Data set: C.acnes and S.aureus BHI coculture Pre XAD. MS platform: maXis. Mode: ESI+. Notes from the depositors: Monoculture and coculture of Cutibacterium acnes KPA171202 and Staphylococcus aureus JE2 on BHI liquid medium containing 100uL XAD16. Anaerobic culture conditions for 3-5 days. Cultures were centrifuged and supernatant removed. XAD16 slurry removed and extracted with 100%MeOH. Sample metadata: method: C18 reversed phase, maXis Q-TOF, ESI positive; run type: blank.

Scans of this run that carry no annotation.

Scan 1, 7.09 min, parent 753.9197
mid-size peaks (15 to 50%) at m/z 200.1025, 229.1178, 247.0742, 248.1049, 298.1031, 315.1281, 359.1392, 456.1498, 490.1638.
big peaks (over 50%) at m/z 176.0353, 201.1230, 231.0802, 244.0923, 474.1656.

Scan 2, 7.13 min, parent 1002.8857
small peaks (up to 15%) at m/z 315.1301, 457.1432.
mid-size peaks (15 to 50%) at m/z 231.0795, 244.0944, 248.1048, 341.1259, 359.1511, 383.2258, 475.1677, 476.1596, 588.2509, 1002.8868.
big peaks (over 50%) at m/z 474.1663, 587.2489.

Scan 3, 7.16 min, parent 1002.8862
small peaks (up to 15%) at m/z 383.2283, 476.1646, 589.2504, 700.3278.
mid-size peaks (15 to 50%) at m/z 231.0803, 244.0963, 248.1071, 359.1397, 456.1556, 475.1658, 559.2507, 588.2543.
big peaks (over 50%) at m/z 474.1688, 587.2453.

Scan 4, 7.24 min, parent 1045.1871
small peaks (up to 15%) at m/z 186.0748, 227.0970, 229.1554, 259.1079, 345.1812, 440.2515, 495.1889, 926.5104, 927.4996.
mid-size peaks (15 to 50%) at m/z 204.0844, 292.1002, 344.1824, 583.3214.
big peaks (over 50%) at m/z 274.0949.

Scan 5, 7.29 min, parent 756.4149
mid-size peaks (15 to 50%) at m/z 129.1014, 176.0382, 200.1053, 229.1184, 248.1065, 264.1029, 286.1433, 298.1044, 359.1387, 490.1588.
big peaks (over 50%) at m/z 201.1232, 231.0795, 244.0933, 474.1642.

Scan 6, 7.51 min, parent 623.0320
small peaks (up to 15%) at m/z 329.9562, 331.9533, 351.9595, 413.9747, 415.9732, 457.9829, 541.0070.
mid-size peaks (15 to 50%) at m/z 393.9694, 455.9855, 475.9926, 477.9871, 558.0170.
big peaks (over 50%) at m/z 540.0056, 623.0306.

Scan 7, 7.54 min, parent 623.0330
small peaks (up to 15%) at m/z 289.9423, 331.9529, 351.9598, 415.9708, 457.9850, 541.0076.
mid-size peaks (15 to 50%) at m/z 393.9710, 413.9772, 455.9883, 475.9931, 477.9875, 558.0162.
big peaks (over 50%) at m/z 540.0038, 623.0305.

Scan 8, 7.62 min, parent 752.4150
mid-size peaks (15 to 50%) at m/z 129.1013, 187.1438, 200.1023, 201.1256, 229.1158, 244.0936, 248.1036, 286.1413, 315.1306, 341.1256, 456.1523, 457.1397.
big peaks (over 50%) at m/z 231.0793, 474.1669.

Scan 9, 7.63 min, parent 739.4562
small peaks (up to 15%) at m/z 129.1006, 147.1099, 219.1497, 355.2657, 459.2309, 622.0373.
mid-size peaks (15 to 50%) at m/z 176.0372, 218.1511, 219.0785, 333.1663, 361.1667.
big peaks (over 50%) at m/z 247.0730, 332.1625, 360.1570.

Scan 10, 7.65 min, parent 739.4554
small peaks (up to 15%) at m/z 147.1132, 218.1500, 229.0630, 268.1679, 296.1583, 361.1628, 365.2155, 459.2242.
mid-size peaks (15 to 50%) at m/z 129.1018, 176.0371, 219.0800, 332.1631.
big peaks (over 50%) at m/z 247.0744, 360.1593.

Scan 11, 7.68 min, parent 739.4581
small peaks (up to 15%) at m/z 129.1024, 218.1495, 258.1444, 361.1606, 365.2179, 371.2282, 385.2448, 459.2238.
mid-size peaks (15 to 50%) at m/z 176.0359, 219.0797, 248.0784.
big peaks (over 50%) at m/z 247.0739, 332.1621, 360.1589.

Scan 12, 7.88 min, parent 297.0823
small peaks (up to 15%) at m/z 207.0353, 226.0444, 227.0214, 229.0028, 268.0014, 268.9977, 282.0552.
mid-size peaks (15 to 50%) at m/z 225.0435, 265.0193, 266.9997, 281.0533, 284.0316, 285.0301.
big peaks (over 50%) at m/z 283.0309.

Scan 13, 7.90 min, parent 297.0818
small peaks (up to 15%) at m/z 207.0303, 227.0379, 248.9927, 265.0192, 266.0161, 268.9945, 282.0606, 285.0287.
mid-size peaks (15 to 50%) at m/z 225.0417, 267.9972, 281.0522, 284.0318.
big peaks (over 50%) at m/z 266.9980, 283.0304.

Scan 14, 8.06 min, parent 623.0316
small peaks (up to 15%) at m/z 289.9425, 331.9531, 351.9612, 413.9766, 415.9731, 457.9832, 541.0080.
mid-size peaks (15 to 50%) at m/z 393.9709, 455.9870, 475.9923, 477.9886, 558.0156.
big peaks (over 50%) at m/z 540.0054, 623.0330.

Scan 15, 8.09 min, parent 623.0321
small peaks (up to 15%) at m/z 331.9525, 351.9602, 353.9562, 413.9760, 415.9714, 457.9846.
mid-size peaks (15 to 50%) at m/z 393.9688, 455.9878, 475.9943, 477.9889, 541.0089, 558.0155.
big peaks (over 50%) at m/z 540.0048, 623.0306.

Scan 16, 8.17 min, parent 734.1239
small peaks (up to 15%) at m/z 185.1572, 254.1497, 317.1773, 371.2321.
mid-size peaks (15 to 50%) at m/z 129.1015, 157.1317, 231.0800, 242.1861, 272.1571, 316.1698, 345.1639, 365.2156, 478.2958.
big peaks (over 50%) at m/z 344.1632.

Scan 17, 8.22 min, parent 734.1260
small peaks (up to 15%) at m/z 232.0834, 240.1355, 254.1494, 272.1620, 365.2163, 385.2422.
mid-size peaks (15 to 50%) at m/z 129.1042, 218.1483, 231.0804, 316.1722, 345.1646, 443.2343, 478.3030.
big peaks (over 50%) at m/z 344.1632.

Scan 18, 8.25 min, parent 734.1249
small peaks (up to 15%) at m/z 185.1301, 185.1606, 218.1480, 242.1836, 365.2220, 478.3028.
mid-size peaks (15 to 50%) at m/z 129.1011, 231.0802, 254.1499, 272.1597, 316.1665, 345.1629, 443.2332.
big peaks (over 50%) at m/z 344.1630.

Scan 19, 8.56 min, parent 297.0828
small peaks (up to 15%) at m/z 187.1411, 226.0370, 247.0115, 266.0197, 267.9951, 268.9947, 282.0460.
mid-size peaks (15 to 50%) at m/z 225.0409, 265.0206, 281.0502, 284.0300, 285.0259.
big peaks (over 50%) at m/z 266.9997, 283.0299.

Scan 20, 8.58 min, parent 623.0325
small peaks (up to 15%) at m/z 289.9441, 331.9534, 351.9594, 415.9709, 457.9862, 541.0070.
mid-size peaks (15 to 50%) at m/z 393.9710, 413.9761, 455.9891, 475.9937, 477.9896, 558.0154.
big peaks (over 50%) at m/z 540.0069, 623.0314.

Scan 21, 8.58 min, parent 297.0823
small peaks (up to 15%) at m/z 101.0269, 227.0237, 247.0126, 248.9839, 266.0314.
mid-size peaks (15 to 50%) at m/z 225.0478, 265.0166, 267.9984, 281.0500, 282.0508, 284.0343, 285.0228.
big peaks (over 50%) at m/z 267.0011, 283.0274.

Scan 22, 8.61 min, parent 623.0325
small peaks (up to 15%) at m/z 289.9457, 331.9545, 351.9612, 413.9776, 415.9739, 457.9823, 541.0105.
mid-size peaks (15 to 50%) at m/z 393.9717, 455.9881, 475.9951, 477.9913, 558.0177.
big peaks (over 50%) at m/z 540.0073, 623.0342.

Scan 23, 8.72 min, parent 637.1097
small peaks (up to 15%) at m/z 103.1242, 123.0799, 166.0225, 261.1588, 319.2151, 338.1058, 356.0636, 362.1895, 455.1867, 562.3183.
big peaks (over 50%) at m/z 637.1086.

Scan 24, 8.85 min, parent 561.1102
small peaks (up to 15%) at m/z 154.9748, 157.0937, 199.1134, 213.0900, 267.2039, 299.2682, 302.0600, 309.0712, 357.0804, 414.1259, 543.0982.
mid-size peaks (15 to 50%) at m/z 282.2780.
big peaks (over 50%) at m/z 561.1091.

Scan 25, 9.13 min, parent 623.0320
small peaks (up to 15%) at m/z 289.9418, 331.9543, 351.9610, 415.9741, 457.9830, 541.0095.
mid-size peaks (15 to 50%) at m/z 393.9713, 413.9770, 455.9862, 475.9955, 477.9889, 558.0157.
big peaks (over 50%) at m/z 540.0051, 623.0325.

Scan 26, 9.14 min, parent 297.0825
small peaks (up to 15%) at m/z 223.0304, 226.0417, 237.2127, 250.1636, 265.0228, 267.9965, 268.9948, 282.0512, 285.0267.
mid-size peaks (15 to 50%) at m/z 225.0417, 267.0004, 281.0501, 284.0327.
big peaks (over 50%) at m/z 283.0304.

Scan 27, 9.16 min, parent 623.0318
small peaks (up to 15%) at m/z 289.9425, 331.9528, 351.9600, 413.9773, 415.9706, 457.9829, 541.0098.
mid-size peaks (15 to 50%) at m/z 393.9704, 455.9872, 475.9947, 477.9896, 558.0147.
big peaks (over 50%) at m/z 540.0051, 623.0327.

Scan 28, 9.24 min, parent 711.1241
small peaks (up to 15%) at m/z 193.1282, 227.0441, 285.0041, 305.0202, 347.9744, 357.0650, 358.0538, 359.0360, 360.0272, 361.0292, 416.0385, 418.9920, 491.0664.
big peaks (over 50%) at m/z 711.1276.

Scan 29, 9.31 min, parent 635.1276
small peaks (up to 15%) at m/z 135.1294, 223.0608, 225.0503, 227.0400, 299.0592, 300.0613, 301.0602, 302.0579, 303.0208, 305.0080, 355.0635, 357.0641, 545.2486.
big peaks (over 50%) at m/z 635.1298.

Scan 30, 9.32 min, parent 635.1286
small peaks (up to 15%) at m/z 173.1284, 224.0658, 225.0380, 227.0265, 299.0584, 301.0562, 321.2362, 355.0685, 356.0771, 357.0688, 358.0670, 405.2760, 633.3840.
big peaks (over 50%) at m/z 635.1258.
